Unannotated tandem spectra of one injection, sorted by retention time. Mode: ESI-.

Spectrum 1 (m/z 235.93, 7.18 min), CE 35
145.93:999 147.94:11 191.70:160 220.94:18

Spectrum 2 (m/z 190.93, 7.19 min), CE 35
146.92:999

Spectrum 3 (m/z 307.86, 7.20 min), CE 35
190.04:11 215.94:37 218.06:18 219.91:15 235.81:31 261.10:29 261.88:31 263.84:999 289.93:13

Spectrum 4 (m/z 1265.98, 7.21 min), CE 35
469.89:706 824.20:267 1005.77:698 1106.14:999 1246.23:365

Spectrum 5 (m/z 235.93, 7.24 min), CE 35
145.91:999 148.04:16 189.93:13 191.72:184 221.06:12

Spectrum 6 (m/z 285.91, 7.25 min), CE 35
113.07:10 198.05:31 239.91:999 241.87:65 258.03:19 268.00:14

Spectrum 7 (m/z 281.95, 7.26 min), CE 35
173.94:12 235.91:999 238.10:60 245.91:23 254.37:15 263.93:36 281.75:10

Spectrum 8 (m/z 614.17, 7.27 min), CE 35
507.75:493 523.78:999 526.99:281 568.87:395 594.80:668 597.01:147

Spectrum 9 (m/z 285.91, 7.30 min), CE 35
230.82:12 239.94:999 242.06:38 245.31:11

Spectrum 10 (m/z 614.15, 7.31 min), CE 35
262.03:158 468.15:96 468.86:315 523.79:999 524.92:96 525.96:178 526.90:529 554.45:137 568.05:75 568.99:281 570.65:344 601.58:432

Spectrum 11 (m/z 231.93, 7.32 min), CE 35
116.01:14 186.05:21 187.94:999 188.92:17 213.89:13

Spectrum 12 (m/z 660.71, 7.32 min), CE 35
218.95:167 262.87:130 308.83:57 350.91:32 352.91:999 469.52:60 498.55:54 566.06:71 570.90:334 586.19:253 614.77:234 638.23:434 642.12:368

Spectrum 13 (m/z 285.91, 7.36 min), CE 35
239.84:999 242.13:36 258.07:14 268.26:12 277.09:28

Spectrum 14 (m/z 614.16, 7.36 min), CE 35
325.29:386 467.76:190 468.86:212 523.94:999 550.19:431 551.92:284 567.99:209 590.64:824 591.65:708 605.78:314 607.02:962

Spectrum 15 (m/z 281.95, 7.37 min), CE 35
236.04:999 238.16:15 253.83:25 260.05:29 263.85:83 272.04:15

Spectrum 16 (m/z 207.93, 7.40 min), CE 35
118.16:14 145.86:999 161.96:99 162.95:23 163.82:904 164.95:15 181.00:11

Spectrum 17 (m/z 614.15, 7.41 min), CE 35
467.66:799 481.27:189 523.92:538 524.72:781 551.91:663 568.15:999 568.89:173 591.33:866 592.33:726 596.87:268

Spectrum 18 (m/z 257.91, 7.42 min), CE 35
169.69:38 172.80:40 185.01:100 200.25:41 201.95:37 210.99:134 211.81:125 213.18:71 213.93:152 219.94:192 221.91:214 230.84:118 234.82:65 239.95:999

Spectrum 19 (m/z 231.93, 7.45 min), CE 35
141.94:12 143.91:10 147.02:11 159.77:21 186.04:67 187.90:999 201.93:12 203.94:12 214.08:16

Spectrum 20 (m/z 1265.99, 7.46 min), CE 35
523.21:62 1105.93:999 1221.81:380

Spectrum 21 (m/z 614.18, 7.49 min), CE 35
379.12:554 433.67:184 523.73:330 524.67:225 542.82:223 570.58:999 583.54:166 595.75:178

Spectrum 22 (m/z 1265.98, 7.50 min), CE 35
1106.05:999 1230.70:160

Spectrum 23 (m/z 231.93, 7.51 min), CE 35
143.84:39 186.25:24 187.95:999 189.01:12 205.13:10 214.08:20

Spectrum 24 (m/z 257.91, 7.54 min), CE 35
136.94:37 183.84:103 210.95:76 212.18:539 213.10:46 214.09:136 214.97:57 219.91:293 221.85:433 229.08:51 230.11:81 238.54:35 239.87:999 241.85:30

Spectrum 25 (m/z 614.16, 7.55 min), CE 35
363.51:258 438.01:122 466.87:211 551.65:343 569.02:564 569.84:999 584.93:211 595.68:909 613.86:204

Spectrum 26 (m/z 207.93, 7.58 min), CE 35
101.71:14 123.10:16 145.87:731 161.98:43 163.86:999 189.72:14

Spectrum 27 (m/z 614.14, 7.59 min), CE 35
306.00:128 395.84:191 479.81:146 523.79:531 526.90:266 551.63:190 556.76:450 557.95:138 558.95:150 567.88:420 568.84:362 570.80:963 591.08:218 600.29:999

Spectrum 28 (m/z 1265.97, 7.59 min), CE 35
1085.15:142 1106.07:999 1250.02:83

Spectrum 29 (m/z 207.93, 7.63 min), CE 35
117.91:11 145.91:529 161.99:49 162.91:45 163.86:999 189.91:12

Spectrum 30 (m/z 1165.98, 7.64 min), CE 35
906.11:597 1006.09:999

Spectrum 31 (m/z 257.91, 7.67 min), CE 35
142.23:68 187.10:70 189.92:119 195.85:103 199.17:114 212.10:640 213.21:113 213.97:303 219.88:436 221.96:999 226.26:66 239.47:482 240.08:731 242.10:52

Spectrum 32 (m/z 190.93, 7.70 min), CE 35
102.93:11 146.89:999

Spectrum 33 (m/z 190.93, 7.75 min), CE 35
102.97:11 146.92:999

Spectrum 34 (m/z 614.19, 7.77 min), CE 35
468.00:62 523.69:550 525.74:113 529.81:258 553.07:47 567.88:999 577.23:68 580.86:287 591.41:128 595.49:119 597.72:411 598.75:519 605.33:97

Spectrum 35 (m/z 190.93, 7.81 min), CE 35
146.81:999 162.71:12

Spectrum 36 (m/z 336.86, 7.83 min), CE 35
103.13:53 146.90:346 190.91:937 206.95:110 246.81:28 262.88:322 267.31:50 269.22:180 290.00:84 290.94:141 292.28:203 292.97:999 309.18:37 318.91:232

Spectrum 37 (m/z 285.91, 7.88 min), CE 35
239.89:999 241.99:24 258.12:27 267.76:36

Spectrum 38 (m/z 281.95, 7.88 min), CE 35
167.16:12 207.88:17 235.98:999 237.98:38 246.12:23 253.75:15 263.85:155 264.97:14

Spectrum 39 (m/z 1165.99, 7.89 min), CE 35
1006.11:999

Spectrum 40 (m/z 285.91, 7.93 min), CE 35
225.33:14 239.95:999 241.75:84 257.88:17 267.75:18

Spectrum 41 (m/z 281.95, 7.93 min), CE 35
196.91:11 235.94:999 238.05:68 239.13:18 246.03:13 253.92:20 263.99:50 265.14:13

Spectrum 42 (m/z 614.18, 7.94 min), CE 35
468.87:384 480.96:304 541.58:560 568.66:180 604.68:999 605.90:914

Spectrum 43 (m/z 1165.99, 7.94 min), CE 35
806.07:45 906.13:236 1006.19:999 1111.28:225

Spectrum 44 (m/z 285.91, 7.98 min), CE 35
155.90:10 215.39:22 239.90:999 241.95:80 248.09:11 258.39:10

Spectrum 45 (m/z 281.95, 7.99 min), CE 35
193.97:25 235.98:999 238.08:19 253.88:66 263.88:77

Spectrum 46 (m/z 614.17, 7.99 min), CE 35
463.99:557 468.20:74 523.53:999 525.61:166 567.67:504 570.24:281 583.39:109 585.77:124 591.62:82 599.66:210 605.50:791 613.99:188

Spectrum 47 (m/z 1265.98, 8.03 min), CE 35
1005.97:158 1106.13:999

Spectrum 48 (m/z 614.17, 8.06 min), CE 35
524.22:993 545.58:237 552.88:252 567.90:999 568.84:182 569.93:133 573.73:245 577.81:112 583.28:456 591.20:525 592.37:864 595.68:440 598.90:193

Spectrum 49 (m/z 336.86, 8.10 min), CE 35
146.87:46 190.83:999 207.13:17 262.85:146 277.23:16 290.96:39 292.90:839 309.21:54 314.01:95

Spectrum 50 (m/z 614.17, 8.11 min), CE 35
333.96:139 469.80:194 495.44:134 526.34:656 542.57:217 546.68:244 567.80:999 568.96:182 582.47:535 605.83:992

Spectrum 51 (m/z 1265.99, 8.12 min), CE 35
1106.04:999 1231.70:296

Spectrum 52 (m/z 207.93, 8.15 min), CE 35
101.89:21 145.89:890 161.74:72 162.70:20 163.84:999 190.06:56 191.29:10

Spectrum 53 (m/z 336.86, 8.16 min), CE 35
147.05:52 190.97:619 207.09:11 241.02:20 245.21:21 248.67:97 262.95:115 274.95:12 275.93:13 279.98:15 289.99:36 290.99:303 292.83:999 293.85:17

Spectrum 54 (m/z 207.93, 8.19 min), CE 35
145.89:999 162.00:71 163.83:995 181.14:18 198.01:20

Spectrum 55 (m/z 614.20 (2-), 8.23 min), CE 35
525.80:376 541.95:56 552.71:175 563.78:106 567.61:999 569.86:113 585.92:611 1137.45:238

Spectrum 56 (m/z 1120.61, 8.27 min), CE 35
1089.30:999

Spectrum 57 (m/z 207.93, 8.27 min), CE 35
101.87:13 117.85:33 145.93:789 161.81:96 163.80:999 177.99:24 190.05:18

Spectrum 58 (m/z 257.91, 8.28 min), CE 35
144.74:14 172.74:58 183.82:14 210.09:21 210.98:49 212.01:217 213.89:96 219.88:227 221.86:846 230.42:59 239.93:999 242.91:156

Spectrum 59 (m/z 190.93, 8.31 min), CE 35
146.90:999

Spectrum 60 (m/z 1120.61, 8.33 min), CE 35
1097.58:999

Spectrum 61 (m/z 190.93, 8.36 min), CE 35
146.91:999

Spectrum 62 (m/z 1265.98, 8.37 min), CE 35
1027.66:557 1106.03:999

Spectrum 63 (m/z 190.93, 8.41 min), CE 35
102.85:15 146.93:999 162.88:12 173.01:11

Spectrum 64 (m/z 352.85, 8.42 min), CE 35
146.90:23 190.85:51 218.90:62 234.68:17 262.87:999 264.81:144 280.74:39 307.01:169 308.83:139 325.37:22 334.78:50 335.87:11 338.90:25

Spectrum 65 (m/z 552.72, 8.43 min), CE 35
476.19:371 478.56:210 484.65:999 506.41:797 534.09:799

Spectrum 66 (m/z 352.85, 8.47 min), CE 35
190.79:62 218.80:29 234.97:12 262.81:999 263.50:19 264.78:217 280.71:19 284.81:43 291.08:11 306.97:93 308.88:179 334.96:31

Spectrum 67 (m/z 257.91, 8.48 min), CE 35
86.90:33 190.06:44 195.55:146 210.94:86 211.92:218 213.96:183 219.88:519 221.95:999 230.23:24 231.22:58 237.26:17 240.05:644 242.05:45 242.88:224

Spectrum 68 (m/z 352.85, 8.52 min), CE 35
146.99:49 190.91:195 205.06:21 218.92:97 262.89:999 264.93:182 280.66:16 306.98:144 309.05:234 320.93:33 323.98:28 325.31:17

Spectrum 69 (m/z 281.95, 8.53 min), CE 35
175.77:10 235.97:999 237.95:18 253.73:45 262.75:10 263.89:95 267.07:13

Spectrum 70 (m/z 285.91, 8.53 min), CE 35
239.93:999 242.00:55 249.91:22 268.02:20

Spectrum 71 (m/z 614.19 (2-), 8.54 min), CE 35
305.85:580 467.88:468 469.84:123 523.83:323 539.85:160 545.90:241 567.68:188 568.94:862 570.23:999 595.98:305 596.78:216

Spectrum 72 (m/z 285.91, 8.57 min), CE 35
198.06:13 224.33:21 238.07:20 239.87:999 241.98:31 257.37:60 267.36:29 268.01:32

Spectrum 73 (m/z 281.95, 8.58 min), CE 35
167.16:11 194.06:18 225.05:15 235.92:999 236.85:13 238.00:33 239.85:23 245.91:29 253.59:28 262.91:18 264.11:47

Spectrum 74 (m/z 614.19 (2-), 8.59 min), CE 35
433.93:63 467.69:229 483.60:673 540.13:428 540.82:571 541.76:279 546.61:311 568.02:692 569.44:228 583.38:689 590.92:999 593.11:963 595.92:491 605.99:980

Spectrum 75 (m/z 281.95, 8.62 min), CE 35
195.16:22 235.93:999 237.95:57 245.79:42 263.95:71

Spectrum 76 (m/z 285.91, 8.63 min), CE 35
239.93:999 257.62:13 267.17:17 268.22:37

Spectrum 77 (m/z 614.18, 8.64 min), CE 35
468.18:622 523.62:308 525.63:772 551.52:242 567.88:358 568.94:308 570.79:88 576.70:257 582.69:999 596.31:366 604.75:61 613.99:229

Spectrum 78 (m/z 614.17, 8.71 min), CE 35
467.77:60 478.33:999 507.77:85 523.90:438 541.71:230 552.80:135 555.55:48 575.97:252 590.61:125 595.31:219 599.70:103 605.96:863

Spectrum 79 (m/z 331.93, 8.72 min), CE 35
212.09:27 285.90:999 287.92:46 311.90:50

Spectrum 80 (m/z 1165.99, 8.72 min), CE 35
1005.88:999 1146.20:94

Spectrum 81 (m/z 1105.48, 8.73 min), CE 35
1066.13:779 1076.21:999 1086.37:752

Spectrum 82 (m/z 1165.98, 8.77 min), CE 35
804.23:344 806.25:360 906.20:583 1006.10:999 1140.23:437 1153.51:184

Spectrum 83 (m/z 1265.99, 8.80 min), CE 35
484.13:403 1006.10:224 1105.95:999

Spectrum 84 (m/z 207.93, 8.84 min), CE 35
117.95:53 145.91:999 162.26:81 163.82:749 180.09:10 180.91:19

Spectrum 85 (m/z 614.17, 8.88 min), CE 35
307.70:264 523.84:311 537.76:554 552.07:156 567.80:319 568.97:999 590.70:116 594.64:67 605.73:511

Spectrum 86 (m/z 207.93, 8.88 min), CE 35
145.89:838 150.16:16 153.08:18 161.81:71 162.86:54 163.85:999 178.13:21

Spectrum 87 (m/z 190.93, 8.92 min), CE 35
146.93:999

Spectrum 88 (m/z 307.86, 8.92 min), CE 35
215.87:92 217.72:20 239.91:11 261.03:48 262.01:35 263.81:999 265.12:18 278.66:20 290.03:16

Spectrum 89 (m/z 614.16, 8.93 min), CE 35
523.88:553 541.77:351 545.70:272 567.71:301 568.87:131 570.76:211 596.46:999

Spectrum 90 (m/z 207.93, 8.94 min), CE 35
88.95:17 102.00:15 119.95:25 136.01:17 145.93:999 151.15:10 161.99:59 163.30:281 163.94:981 166.04:13 177.99:16 179.85:12 190.01:25

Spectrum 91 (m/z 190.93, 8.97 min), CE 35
146.89:999

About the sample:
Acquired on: LTQ-FT (Thermo Fisher Scientific)
Run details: blank injection
Study: LC-MS analysis of parsley
Accession: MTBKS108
